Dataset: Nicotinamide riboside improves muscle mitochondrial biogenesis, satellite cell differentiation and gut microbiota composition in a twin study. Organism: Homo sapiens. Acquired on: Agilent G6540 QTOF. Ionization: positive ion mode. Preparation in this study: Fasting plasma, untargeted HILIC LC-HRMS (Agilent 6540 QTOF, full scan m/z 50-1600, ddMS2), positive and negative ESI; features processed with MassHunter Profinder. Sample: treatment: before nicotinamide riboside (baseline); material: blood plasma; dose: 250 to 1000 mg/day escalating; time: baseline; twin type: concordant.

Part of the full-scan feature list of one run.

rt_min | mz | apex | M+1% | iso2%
2.02 | 243.135 | 1.7e3 | - | -
2.02 | 1003.578 | 1.6e3 | 59 | -
2.02 | 540.248 | 8.8e2 | - | -
2.02 | 428.383 | 8.5e2 | - | -
2.02 | 601.264 | 7.9e2 | 44 | -
2.02 | 322.285 | 7.8e2 | - | -
2.02 | 1025.557 | 7.2e2 | - | -
2.02 | 548.331 | 7.0e2 | - | -
2.02 | 708.499 | 5.8e2 | - | -
2.02 | 386.123 | 4.7e2 | - | -
2.02 | 334.305 | 3.8e2 | - | -
2.03 | 402.234 | 1.6e3 | 35 | -
2.03 | 145.985 | 7.3e2 | - | -
2.03 | 565.566 | 6.8e2 | - | -
2.03 | 538.538 | 5.8e2 | - | -
2.03 | 200.166 | 4.1e2 | - | -
2.03 | 361.273 | 3.8e2 | - | -
2.04 | 534.316 | 2.3e3 | 32 | -
2.04 | 382.379 | 6.7e2 | - | -
2.04 | 251.158 | 4.2e2 | - | -
2.05 | 195.184 | 7.2e2 | - | -
2.05 | 288.181 | 5.1e2 | - | -
2.05 | 536.329 | 5.1e2 | - | -
2.05 | 1005.589 | 4.3e2 | - | -
2.06 | 337.142 | 9.3e2 | - | -
2.06 | 391.342 | 7.5e2 | - | -
2.06 | 195.148 | 7.1e2 | - | -
2.06 | 259.104 | 5.1e2 | - | -
2.06 | 528.437 | 4.7e2 | - | -
2.06 | 137.115 | 4.7e2 | - | -
2.07 | 180.103 | 5.8e2 | - | -
2.07 | 119.089 | 5.4e2 | - | -
2.07 | 585.474 | 5.3e2 | - | -
2.07 | 679.511 | 4.9e2 | - | -
2.08 | 358.207 | 2.0e3 | - | -
2.08 | 501.283 | 1.3e3 | - | -
2.08 | 234.223 | 8.3e2 | - | -
2.08 | 133.076 | 7.2e2 | - | -
2.08 | 211.142 | 4.7e2 | - | -
2.09 | 248.091 | 1.5e3 | - | -
